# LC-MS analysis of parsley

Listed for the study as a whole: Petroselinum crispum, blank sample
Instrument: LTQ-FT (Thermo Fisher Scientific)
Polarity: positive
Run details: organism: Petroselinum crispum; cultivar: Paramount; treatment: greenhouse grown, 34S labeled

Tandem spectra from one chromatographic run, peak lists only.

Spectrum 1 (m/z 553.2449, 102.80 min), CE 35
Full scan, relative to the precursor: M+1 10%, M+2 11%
159.2051 / 4
167.2127 / 6
209.8256 / 3
227.1376 / 4
235.1610 / 7
255.1286 / 3
274.2131 / 4
277.2483 / 100
307.0855 / 3
319.0677 / 22
337.3214 / 3
361.2947 / 5
377.4500 / 8
407.2755 / 4
465.4504 / 3
478.2999 / 7
495.3961 / 5
496.3043 / 5
496.9520 / 5
497.7084 / 4
534.4540 / 6
535.2325 / 10

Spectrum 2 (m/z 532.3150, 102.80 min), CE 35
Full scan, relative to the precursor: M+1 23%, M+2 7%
162.9715 / 26
164.0004 / 15
165.1045 / 8
191.0244 / 7
207.0486 / 100
208.0683 / 59
209.0866 / 59
234.9148 / 6
250.9762 / 29
252.0838 / 24
253.0151 / 23
263.0534 / 14
264.0067 / 13
265.1026 / 12
294.9217 / 17
295.8980 / 15
296.9700 / 11
352.9392 / 5
383.8061 / 5
424.8664 / 15
425.9215 / 36
426.8963 / 24

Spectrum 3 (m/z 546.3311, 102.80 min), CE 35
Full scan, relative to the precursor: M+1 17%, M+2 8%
159.0890 / 3
162.9645 / 32
176.9653 / 4
190.9129 / 6
207.0949 / 100
218.9450 / 5
221.1685 / 6
235.1572 / 2
250.9985 / 33
263.0615 / 26
294.9479 / 8
350.9584 / 4
424.9293 / 6

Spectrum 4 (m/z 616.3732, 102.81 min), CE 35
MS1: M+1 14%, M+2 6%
277.7247 / 54
295.3135 / 15
330.2593 / 27
346.2963 / 16
361.2039 / 28
371.2844 / 20
413.0839 / 22
427.3848 / 24
430.1910 / 16
484.5927 / 25
485.3207 / 14
518.4509 / 40
528.2919 / 24
535.5955 / 19
557.8569 / 46
558.5671 / 30
570.4711 / 32
573.8383 / 23
580.3670 / 20
583.6845 / 22
597.9389 / 73
598.5449 / 100

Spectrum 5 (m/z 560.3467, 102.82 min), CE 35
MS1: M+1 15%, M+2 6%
163.0877 / 23
177.1470 / 3
191.1663 / 5
207.0111 / 100
219.1764 / 4
234.8500 / 2
249.1548 / 2
251.1091 / 39
263.0229 / 23
294.9627 / 16
338.7301 / 2
350.8535 / 6
382.9146 / 5
424.2827 / 6
425.0986 / 13
427.1474 / 2
463.3593 / 3
541.4337 / 3

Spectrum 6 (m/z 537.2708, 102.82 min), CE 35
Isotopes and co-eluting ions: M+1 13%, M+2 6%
281.3155 / 100

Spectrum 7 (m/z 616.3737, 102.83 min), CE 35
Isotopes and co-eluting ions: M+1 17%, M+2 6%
181.0161 / 16
206.7942 / 15
209.1955 / 13
251.2118 / 19
287.2593 / 25
299.2660 / 14
353.1516 / 27
359.1602 / 17
359.9458 / 26
383.3102 / 28
417.3979 / 17
431.5123 / 13
485.9013 / 25
495.6682 / 13
498.2587 / 37
523.2524 / 16
556.1757 / 23
571.8301 / 18
572.5327 / 17
574.1418 / 13
597.2891 / 43
598.3461 / 100

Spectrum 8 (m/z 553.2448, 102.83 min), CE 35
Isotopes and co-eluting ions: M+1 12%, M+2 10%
181.7935 / 15
184.1157 / 10
243.0074 / 10
252.2174 / 17
277.2492 / 84
307.2714 / 14
319.2430 / 100
335.0969 / 15
352.9131 / 8
360.9297 / 11
363.4215 / 8
377.2081 / 10
394.2905 / 9
420.1263 / 11
435.1865 / 11
465.1824 / 10
475.4117 / 21
493.3262 / 43
507.8240 / 14
517.0209 / 7
535.4861 / 74
537.2162 / 12

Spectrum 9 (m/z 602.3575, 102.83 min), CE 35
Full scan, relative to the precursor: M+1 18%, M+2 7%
173.1334 / 29
179.0152 / 69
312.0860 / 35
323.3715 / 26
324.2149 / 32
352.2197 / 38
353.2294 / 22
391.3251 / 34
392.3978 / 21
418.4739 / 29
424.8776 / 45
427.4370 / 36
446.5118 / 32
454.2458 / 38
502.6135 / 22
514.7188 / 38
528.2321 / 34
540.5387 / 21
548.3785 / 21
557.8793 / 51
559.8190 / 25
584.3798 / 100

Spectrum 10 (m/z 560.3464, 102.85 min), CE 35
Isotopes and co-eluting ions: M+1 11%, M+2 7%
163.1049 / 17
177.1465 / 3
207.0671 / 100
235.1964 / 2
247.1150 / 4
251.1132 / 25
263.0014 / 16
309.0794 / 3
310.6852 / 3
382.9348 / 9
424.8146 / 15
501.4853 / 2

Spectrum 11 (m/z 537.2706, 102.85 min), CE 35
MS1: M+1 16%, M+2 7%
281.5192 / 100

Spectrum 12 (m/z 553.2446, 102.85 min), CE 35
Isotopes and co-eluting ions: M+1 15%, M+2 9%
277.0082 / 40
410.3672 / 88
424.4206 / 46
465.5132 / 100
473.3544 / 48
526.2145 / 29
536.7964 / 46

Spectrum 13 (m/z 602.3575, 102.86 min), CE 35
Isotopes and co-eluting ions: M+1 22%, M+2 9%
245.0030 / 17
251.1456 / 13
263.0732 / 24
277.1922 / 6
293.1516 / 12
312.2081 / 7
316.3807 / 12
339.2058 / 7
352.2524 / 16
382.1735 / 30
424.1942 / 29
449.3314 / 9
469.1679 / 17
492.5319 / 13
532.6028 / 32
543.3163 / 9
544.7637 / 20
558.5173 / 18
560.6215 / 17
583.6961 / 6
584.4998 / 100

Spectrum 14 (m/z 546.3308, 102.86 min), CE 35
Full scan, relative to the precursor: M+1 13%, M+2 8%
159.0073 / 3
163.0514 / 28
163.9812 / 4
177.0257 / 4
190.9941 / 4
207.0139 / 100
208.1103 / 13
219.0748 / 4
221.0901 / 4
234.9826 / 2
251.0082 / 28
252.0471 / 4
262.9754 / 22
263.9921 / 4
294.9539 / 8
296.2245 / 3
306.8776 / 2
350.9293 / 4
424.8876 / 8

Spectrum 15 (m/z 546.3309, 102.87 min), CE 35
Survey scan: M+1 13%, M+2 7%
159.0398 / 3
162.9656 / 29
163.9699 / 4
177.0500 / 3
190.9171 / 6
206.9611 / 100
208.0102 / 10
218.9770 / 5
221.0486 / 5
234.9672 / 3
251.0148 / 32
252.0086 / 4
263.0081 / 24
264.0718 / 3
294.8083 / 10
296.1402 / 3
350.9598 / 3
424.9393 / 10

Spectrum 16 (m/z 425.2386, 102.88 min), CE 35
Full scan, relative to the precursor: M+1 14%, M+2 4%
123.1257 / 21
171.0579 / 11
238.8934 / 19
281.0013 / 23
364.7147 / 40
365.4451 / 100
369.1828 / 17
393.4853 / 27
397.4136 / 76
407.2404 / 59

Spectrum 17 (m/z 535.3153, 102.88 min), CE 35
163.0534 / 14
163.9822 / 24
165.0435 / 16
206.9926 / 57
208.1200 / 67
209.0461 / 100
210.1033 / 47
251.0280 / 15
251.9905 / 25
253.0692 / 31
254.0363 / 18
262.9365 / 12
264.0697 / 17
265.0671 / 17
265.9561 / 11
295.9706 / 12
296.8390 / 32
297.8329 / 14
425.0262 / 8
425.9982 / 14
426.8484 / 22
427.8425 / 39

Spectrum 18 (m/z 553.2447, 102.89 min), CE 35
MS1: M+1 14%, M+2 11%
157.1450 / 28
247.1394 / 9
278.7554 / 9
287.2435 / 11
320.3264 / 13
351.4092 / 16
387.7653 / 9
427.3339 / 19
491.4309 / 21
508.3663 / 12
524.7612 / 5
536.9560 / 100

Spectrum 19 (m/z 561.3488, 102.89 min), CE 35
162.9693 / 22
164.0459 / 6
176.9943 / 3
190.8808 / 4
206.9911 / 100
207.9852 / 16
219.0471 / 4
234.9305 / 3
251.1007 / 29
252.1508 / 6
263.1147 / 17
264.1277 / 5
307.0076 / 4
350.8652 / 3
352.0454 / 3
424.4572 / 8
425.0573 / 7
426.0627 / 4

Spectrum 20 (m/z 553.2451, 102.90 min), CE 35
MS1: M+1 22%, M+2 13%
263.2169 / 13
282.0290 / 8
321.3962 / 23
323.0131 / 10
351.1970 / 7
357.1425 / 9
392.7708 / 15
403.3022 / 13
421.2598 / 20
441.1713 / 10
471.6826 / 30
477.4030 / 7
518.5809 / 29
536.5071 / 23
537.3738 / 100

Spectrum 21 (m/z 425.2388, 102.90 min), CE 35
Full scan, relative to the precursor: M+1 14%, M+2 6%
149.9500 / 27
312.6605 / 100
320.1528 / 24
337.2042 / 40
365.4106 / 35
369.1642 / 85
380.7139 / 43
381.3158 / 33
397.1284 / 35

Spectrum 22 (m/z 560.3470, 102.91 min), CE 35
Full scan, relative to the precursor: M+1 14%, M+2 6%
162.9844 / 22
177.0153 / 2
190.9838 / 6
207.0816 / 100
208.0661 / 17
218.9843 / 3
235.1190 / 4
250.9980 / 29
252.0963 / 3
262.9278 / 26
295.0132 / 14
334.9660 / 6
350.4277 / 4
424.8546 / 18
426.0768 / 4

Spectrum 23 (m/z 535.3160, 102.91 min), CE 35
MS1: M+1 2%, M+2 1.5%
163.0988 / 18
164.1067 / 20
165.0885 / 25
206.9962 / 67
208.0125 / 64
209.0089 / 100
209.9972 / 42
251.0335 / 22
252.0097 / 21
253.0289 / 43
254.0722 / 13
263.0188 / 11
264.1790 / 18
265.0841 / 17
265.9645 / 12
294.7758 / 12
295.8519 / 15
296.8891 / 17
425.2097 / 12
426.0200 / 16
426.8809 / 32
427.9464 / 28

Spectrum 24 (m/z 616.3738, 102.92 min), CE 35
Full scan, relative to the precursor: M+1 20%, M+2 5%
229.1785 / 44
237.1331 / 25
243.1199 / 25
283.1483 / 67
307.7542 / 30
309.0671 / 89
389.4813 / 26
393.4283 / 47
409.4642 / 57
459.2835 / 38
506.2236 / 31
507.4950 / 40
517.5470 / 27
523.2909 / 63
547.4081 / 31
555.5616 / 34
557.4785 / 50
559.1486 / 32
581.6663 / 57
590.2005 / 61
599.2758 / 100
599.9588 / 52

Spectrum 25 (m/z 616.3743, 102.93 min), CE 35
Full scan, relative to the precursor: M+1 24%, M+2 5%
185.2401 / 18
206.9646 / 27
221.2360 / 12
236.8884 / 12
309.0710 / 24
320.8007 / 18
337.1215 / 14
361.1816 / 24
364.1487 / 39
371.4405 / 14
389.3645 / 23
419.3679 / 16
469.4415 / 17
491.2874 / 16
497.2010 / 12
525.5147 / 12
527.7399 / 18
529.3860 / 17
543.7950 / 14
557.5026 / 13
573.6730 / 34
599.3653 / 100

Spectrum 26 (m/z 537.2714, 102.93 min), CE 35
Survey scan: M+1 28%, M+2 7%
164.9477 / 10
208.8082 / 18
210.9465 / 8
227.0786 / 8
254.2697 / 12
258.2805 / 12
258.9806 / 13
268.2016 / 14
275.2061 / 100
276.2710 / 28
277.2800 / 7
281.1259 / 15
298.7627 / 10
429.0939 / 8
432.2740 / 16
437.3168 / 18
451.3298 / 7
463.1922 / 12
464.4596 / 15
481.3763 / 16
510.3710 / 11
521.0154 / 17

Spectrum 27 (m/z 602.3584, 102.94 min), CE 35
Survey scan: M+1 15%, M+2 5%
233.1154 / 9
251.2245 / 9
261.1265 / 6
265.9587 / 6
268.1778 / 8
291.3514 / 100
297.3348 / 6
365.3470 / 6
375.6898 / 8
376.9708 / 7
405.3501 / 9
469.5651 / 21
486.8895 / 7
489.3137 / 9
497.2256 / 6
543.3094 / 6
545.5740 / 6
547.3052 / 13
559.5029 / 40
570.9337 / 8
584.3766 / 32
585.5590 / 8

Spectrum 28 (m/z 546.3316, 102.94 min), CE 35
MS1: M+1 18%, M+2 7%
162.9774 / 29
164.0099 / 11
165.0835 / 9
190.9484 / 4
206.9850 / 100
207.9666 / 55
208.9774 / 28
220.1372 / 4
221.0243 / 4
222.1153 / 4
251.0562 / 30
252.1185 / 11
253.1175 / 11
263.1376 / 23
264.1180 / 10
264.8110 / 8
294.9871 / 11
296.2829 / 25
297.3343 / 24
308.1639 / 4
425.9519 / 10
426.7574 / 5

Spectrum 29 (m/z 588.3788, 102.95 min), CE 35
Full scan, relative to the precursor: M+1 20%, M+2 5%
207.0566 / 18
235.0137 / 3
250.9101 / 6
251.8359 / 3
256.2354 / 3
299.1185 / 3
338.4141 / 3
365.0607 / 4
375.0260 / 9
426.0958 / 3
473.1302 / 12
494.1321 / 6
500.6054 / 3
503.7697 / 5
513.5680 / 14
527.5615 / 3
528.7061 / 7
529.3648 / 100
557.4190 / 3
569.6207 / 16
570.5372 / 26

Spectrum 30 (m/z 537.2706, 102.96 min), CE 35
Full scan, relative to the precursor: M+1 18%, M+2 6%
259.1855 / 18
275.1346 / 88
276.3172 / 20
277.1105 / 100
337.1765 / 20
339.1076 / 42
365.1321 / 56
407.2458 / 23
426.3569 / 37
433.4777 / 23
481.3603 / 52
504.2028 / 23
506.3974 / 13
507.5239 / 79
520.6496 / 31
521.3043 / 63

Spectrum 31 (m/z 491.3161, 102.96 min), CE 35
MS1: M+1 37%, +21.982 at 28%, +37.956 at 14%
143.1454 / 35
240.1000 / 50
349.0439 / 24
367.4312 / 26
391.2474 / 26
403.4242 / 77
417.2334 / 19
418.2600 / 45
433.4733 / 100
472.7657 / 73
473.5114 / 71
476.4316 / 15
477.6864 / 34

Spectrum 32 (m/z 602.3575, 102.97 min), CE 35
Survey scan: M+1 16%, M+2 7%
221.0448 / 10
254.9967 / 14
263.3026 / 20
273.0314 / 10
291.1752 / 100
397.3380 / 11
407.3021 / 11
435.2682 / 10
457.3064 / 18
461.5478 / 15
497.9454 / 15
501.3784 / 25
516.2134 / 37
527.3259 / 10
529.4412 / 16
541.6336 / 24
545.5702 / 18
557.4232 / 10
559.3621 / 35
567.2298 / 15
585.2928 / 33
585.9245 / 38

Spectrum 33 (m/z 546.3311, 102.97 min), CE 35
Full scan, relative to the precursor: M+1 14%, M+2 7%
163.0530 / 34
164.0752 / 23
175.1000 / 5
191.1382 / 5
207.0155 / 100
208.0662 / 82
208.9958 / 11
219.0641 / 6
220.0174 / 4
222.1500 / 7
236.0106 / 6
251.1143 / 27
252.1836 / 15
252.9934 / 9
263.0627 / 20
264.0656 / 23
294.8967 / 27
296.1764 / 51
424.9630 / 8
426.0693 / 13
489.4438 / 8
529.3828 / 7

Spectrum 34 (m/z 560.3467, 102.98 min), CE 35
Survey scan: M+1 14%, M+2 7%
163.0448 / 22
164.0677 / 13
165.0762 / 8
175.0553 / 8
191.0523 / 8
206.9227 / 100
208.0417 / 48
209.1185 / 30
251.0757 / 24
252.0406 / 20
253.0757 / 9
263.1069 / 20
264.1619 / 16
265.0956 / 11
296.3665 / 15
338.9146 / 6
351.2886 / 13
351.9814 / 7
425.4872 / 7
426.1957 / 7
469.2351 / 7
473.2981 / 8

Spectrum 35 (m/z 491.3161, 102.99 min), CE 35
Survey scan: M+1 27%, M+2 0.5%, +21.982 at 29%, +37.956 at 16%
187.0931 / 16
207.2632 / 15
247.1962 / 15
251.2843 / 10
255.2303 / 30
257.2762 / 10
268.0850 / 41
275.2471 / 11
281.3309 / 11
295.3040 / 11
296.3706 / 28
309.3680 / 10
321.3987 / 13
375.3445 / 11
379.4624 / 21
403.1769 / 13
429.2692 / 13
432.2483 / 20
433.2191 / 100
448.0760 / 18
472.8669 / 53
473.6512 / 58

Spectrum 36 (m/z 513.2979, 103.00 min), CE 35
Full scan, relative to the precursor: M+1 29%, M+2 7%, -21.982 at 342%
379.2462 / 100

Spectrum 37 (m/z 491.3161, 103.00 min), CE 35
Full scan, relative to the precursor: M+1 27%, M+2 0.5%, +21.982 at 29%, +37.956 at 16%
157.1468 / 11
195.8877 / 15
224.1067 / 14
242.0827 / 100
263.1677 / 10
297.2136 / 19
330.3051 / 8
332.1519 / 13
369.0892 / 10
404.3806 / 12
410.3279 / 30
418.3610 / 7
432.2988 / 29
434.2933 / 5
456.5374 / 17
464.5217 / 8
474.4778 / 76
475.4929 / 28

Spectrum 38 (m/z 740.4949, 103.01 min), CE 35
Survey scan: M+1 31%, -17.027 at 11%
231.0201 / 87
302.9496 / 37
405.1318 / 50
447.5242 / 34
469.2770 / 43
526.3345 / 35
528.4844 / 44
529.1014 / 35
537.3616 / 45
549.2094 / 87
573.2730 / 63
643.4632 / 34
647.5873 / 96
666.3275 / 46
673.2337 / 60
681.9666 / 99
683.7220 / 39
690.6024 / 96
695.0167 / 87
696.0949 / 43
711.6435 / 37
721.2543 / 100

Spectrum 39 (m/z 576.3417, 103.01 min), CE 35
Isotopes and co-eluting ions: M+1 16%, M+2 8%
163.1217 / 17
177.0193 / 4
191.0259 / 24
203.0810 / 5
206.9928 / 51
219.1130 / 22
221.1230 / 7
234.9938 / 9
239.2521 / 4
250.9874 / 100
263.1400 / 38
278.8543 / 12
295.1451 / 17
306.9539 / 8
468.8485 / 25
487.3406 / 6
515.1564 / 5
516.3353 / 6
517.5797 / 11
539.3087 / 4
557.4138 / 12
558.6931 / 5

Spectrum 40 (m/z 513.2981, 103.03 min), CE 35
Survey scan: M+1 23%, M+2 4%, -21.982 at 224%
379.2690 / 100

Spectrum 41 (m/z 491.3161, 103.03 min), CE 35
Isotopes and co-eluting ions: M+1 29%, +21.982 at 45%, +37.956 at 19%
184.9866 / 17
265.2157 / 13
270.2168 / 58
291.1812 / 13
297.3029 / 18
342.0833 / 15
348.3589 / 13
352.3755 / 24
359.2622 / 13
375.2268 / 23
383.0232 / 17
384.0966 / 30
385.0609 / 25
392.3822 / 15
394.2387 / 12
398.3673 / 15
432.5167 / 16
433.2583 / 22
434.4174 / 64
473.6591 / 36
474.4061 / 100
476.5662 / 25

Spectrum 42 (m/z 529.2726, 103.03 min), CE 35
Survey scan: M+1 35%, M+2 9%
395.2401 / 100

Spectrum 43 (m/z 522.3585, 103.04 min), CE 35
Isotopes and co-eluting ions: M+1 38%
192.0863 / 38
194.1482 / 27
197.2038 / 15
219.2001 / 16
220.8990 / 24
255.9570 / 19
259.2207 / 17
284.7115 / 23
312.2723 / 35
350.0571 / 29
395.2645 / 17
422.5007 / 31
429.9764 / 16
433.1163 / 22
447.2073 / 63
462.4743 / 38
464.4796 / 26
476.2186 / 16
494.3564 / 25
504.3387 / 85
505.9119 / 64
507.1260 / 100

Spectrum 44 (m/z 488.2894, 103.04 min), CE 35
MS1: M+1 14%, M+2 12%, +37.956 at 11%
147.0330 / 6
162.9494 / 8
190.9568 / 7
206.9555 / 9
219.0467 / 4
251.1360 / 100
294.9204 / 3
338.7652 / 13
380.3732 / 26
381.0645 / 50

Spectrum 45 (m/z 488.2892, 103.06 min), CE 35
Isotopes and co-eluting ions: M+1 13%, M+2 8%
146.9765 / 5
163.0769 / 6
191.0463 / 3
207.0244 / 17
251.0765 / 100
295.0538 / 4
338.8873 / 13
380.8219 / 58

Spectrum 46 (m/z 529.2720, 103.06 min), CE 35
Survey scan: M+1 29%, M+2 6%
395.0478 / 100

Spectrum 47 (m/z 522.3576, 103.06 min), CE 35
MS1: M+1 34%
184.9283 / 15
238.2680 / 16
253.1283 / 23
264.8821 / 18
268.8528 / 64
287.0723 / 19
309.1631 / 34
334.2147 / 22
338.0964 / 27
376.1178 / 21
392.1956 / 15
402.0665 / 20
419.4552 / 19
434.4834 / 19
462.8060 / 75
463.5582 / 39
478.2333 / 33
490.3179 / 35
503.7330 / 17
504.3832 / 100
505.2315 / 20
519.8679 / 15

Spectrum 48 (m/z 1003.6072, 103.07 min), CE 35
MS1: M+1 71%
515.5062 / 11
655.7149 / 16
681.3775 / 100
682.4539 / 11
725.2848 / 30
726.3014 / 13
829.7117 / 9
845.7340 / 15
857.8154 / 14
871.5651 / 12
882.7384 / 10
897.4403 / 10
942.7317 / 11
943.7944 / 11
944.6595 / 17
945.6755 / 13
985.7031 / 41

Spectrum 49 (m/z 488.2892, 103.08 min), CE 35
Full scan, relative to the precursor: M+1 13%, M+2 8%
147.0762 / 11
148.0447 / 4
163.0874 / 7
164.1250 / 4
191.0036 / 5
191.9338 / 2
207.0329 / 13
208.0728 / 16
251.0375 / 90
252.1071 / 100
294.6790 / 2
296.1500 / 4
339.0195 / 12
339.9265 / 19
379.8764 / 3
380.8899 / 38
381.8842 / 81

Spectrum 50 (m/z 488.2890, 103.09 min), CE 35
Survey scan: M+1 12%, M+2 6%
147.0092 / 12
148.0075 / 3
163.0676 / 9
164.0889 / 6
190.8863 / 6
207.0013 / 15
208.1137 / 12
251.0320 / 87
252.0292 / 100
263.9326 / 2
294.8662 / 3
296.0702 / 6
338.3566 / 4
339.0302 / 9
339.9074 / 19
380.3402 / 7
380.9878 / 28
381.9272 / 87

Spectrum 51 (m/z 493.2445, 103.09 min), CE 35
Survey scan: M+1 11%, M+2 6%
231.2100 / 16
252.9350 / 55
254.1234 / 26
295.1389 / 19
296.7412 / 23
301.1927 / 12
323.4027 / 14
341.8821 / 12
374.4529 / 18
375.3719 / 15
381.8252 / 18
384.3430 / 27
391.3983 / 21
393.3013 / 24
410.4015 / 15
419.2647 / 14
431.5007 / 22
433.1098 / 31
435.4627 / 25
436.4099 / 14
474.2497 / 77
475.1731 / 100

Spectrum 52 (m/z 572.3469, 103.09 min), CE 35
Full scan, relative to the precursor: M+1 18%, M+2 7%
199.9630 / 17
251.3162 / 16
279.1902 / 14
297.1987 / 14
440.2054 / 21
442.4255 / 17
472.3279 / 13
475.2321 / 18
483.3879 / 36
487.4164 / 15
490.4061 / 15
499.2708 / 27
505.1015 / 27
509.4727 / 24
510.9603 / 16
512.3253 / 18
514.3809 / 37
522.5882 / 19
542.2958 / 14
553.3126 / 32
554.2857 / 100
555.1710 / 54

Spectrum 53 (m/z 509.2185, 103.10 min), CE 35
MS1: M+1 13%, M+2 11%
223.0752 / 12
225.7798 / 13
286.7961 / 13
335.8778 / 14
337.1817 / 16
351.0200 / 20
356.3931 / 11
377.2805 / 18
390.1801 / 12
395.3522 / 15
405.4393 / 11
419.4938 / 23
421.4790 / 48
435.0096 / 29
448.7166 / 20
449.4655 / 32
451.4375 / 25
463.2455 / 25
465.3841 / 16
476.7293 / 19
490.2674 / 66
491.2770 / 100

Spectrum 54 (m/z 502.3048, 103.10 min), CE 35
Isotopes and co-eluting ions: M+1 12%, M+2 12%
147.0674 / 9
163.0634 / 17
190.9357 / 3
207.0712 / 21
218.9348 / 4
221.1360 / 2
250.9958 / 100
295.0854 / 4
338.9976 / 3
380.3007 / 3
381.0238 / 13

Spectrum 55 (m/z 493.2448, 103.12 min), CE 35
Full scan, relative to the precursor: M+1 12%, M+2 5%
149.1009 / 26
225.0692 / 13
251.2648 / 16
253.2411 / 100
254.0294 / 42
255.1194 / 65
268.3153 / 20
270.0846 / 26
296.3315 / 30
382.1050 / 45
382.7918 / 74
383.9554 / 33
384.7461 / 69
390.1339 / 14
392.3453 / 47
410.7868 / 15
433.2656 / 21
448.2094 / 21
456.4330 / 26
457.1099 / 18
474.3750 / 81
475.3315 / 59

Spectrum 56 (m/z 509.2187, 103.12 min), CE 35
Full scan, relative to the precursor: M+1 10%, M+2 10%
186.0853 / 47
210.1510 / 20
279.2063 / 35
291.2204 / 15
342.2815 / 18
348.1442 / 15
360.9737 / 23
378.1298 / 14
379.4073 / 26
391.2087 / 54
393.4139 / 31
419.5063 / 20
421.1247 / 15
427.0772 / 16
433.2370 / 22
435.3391 / 44
443.8953 / 14
449.3159 / 72
451.3789 / 55
477.6777 / 12
490.3996 / 100
491.3464 / 68

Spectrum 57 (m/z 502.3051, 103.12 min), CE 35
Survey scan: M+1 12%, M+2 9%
146.9512 / 7
163.0067 / 19
207.1093 / 21
218.9458 / 4
251.0245 / 100
295.0893 / 4
339.0648 / 5
380.8170 / 14

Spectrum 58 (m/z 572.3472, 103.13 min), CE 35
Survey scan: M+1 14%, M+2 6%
314.3550 / 16
320.7952 / 25
323.2015 / 31
353.0737 / 21
371.2477 / 17
394.3058 / 32
411.3092 / 17
438.1288 / 21
480.8698 / 22
494.4208 / 18
512.1215 / 59
514.4299 / 17
521.8954 / 24
527.8389 / 48
535.1268 / 28
536.6687 / 19
541.2213 / 20
544.5999 / 27
553.7274 / 65
554.4728 / 100
555.3233 / 49
558.2563 / 19

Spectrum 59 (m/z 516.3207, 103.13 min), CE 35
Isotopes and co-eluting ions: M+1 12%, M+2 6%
163.0195 / 11
190.7966 / 2
207.0431 / 18
218.9729 / 3
251.0706 / 100
294.9589 / 5
338.7115 / 7
379.2773 / 7
380.4124 / 35
381.1895 / 47
382.3455 / 9

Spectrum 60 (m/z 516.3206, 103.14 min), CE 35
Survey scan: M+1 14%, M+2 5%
147.0434 / 4
163.0615 / 13
207.0992 / 22
219.0278 / 3
221.0548 / 2
250.9984 / 100
338.6572 / 7
379.3170 / 6
380.2524 / 17
381.1018 / 36
382.3264 / 4

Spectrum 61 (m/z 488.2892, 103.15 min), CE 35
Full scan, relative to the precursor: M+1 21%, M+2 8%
146.9795 / 12
163.1487 / 7
164.1751 / 2
165.0849 / 6
190.8733 / 5
207.0375 / 13
208.0488 / 7
209.1307 / 14
221.0953 / 2
251.0792 / 61
252.1080 / 52
253.0209 / 100
294.9733 / 2
296.1347 / 2
297.0552 / 3
338.7690 / 8
339.8526 / 10
340.9312 / 18
380.8822 / 30
382.1304 / 37
382.9682 / 60

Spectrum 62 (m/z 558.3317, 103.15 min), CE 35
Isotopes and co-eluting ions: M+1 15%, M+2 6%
159.8028 / 28
161.9566 / 22
199.1301 / 55
211.0751 / 33
251.1908 / 93
323.3416 / 40
370.4111 / 25
375.4413 / 28
381.3597 / 24
395.4460 / 27
404.3120 / 22
427.2528 / 49
443.4482 / 32
447.2083 / 25
483.4046 / 36
499.4809 / 62
501.6876 / 23
508.4952 / 22
511.4185 / 25
522.3177 / 60
539.7036 / 100
540.4759 / 74

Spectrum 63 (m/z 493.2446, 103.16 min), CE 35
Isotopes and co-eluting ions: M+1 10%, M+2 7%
230.9972 / 100
288.1472 / 32
326.7006 / 33
432.3475 / 32
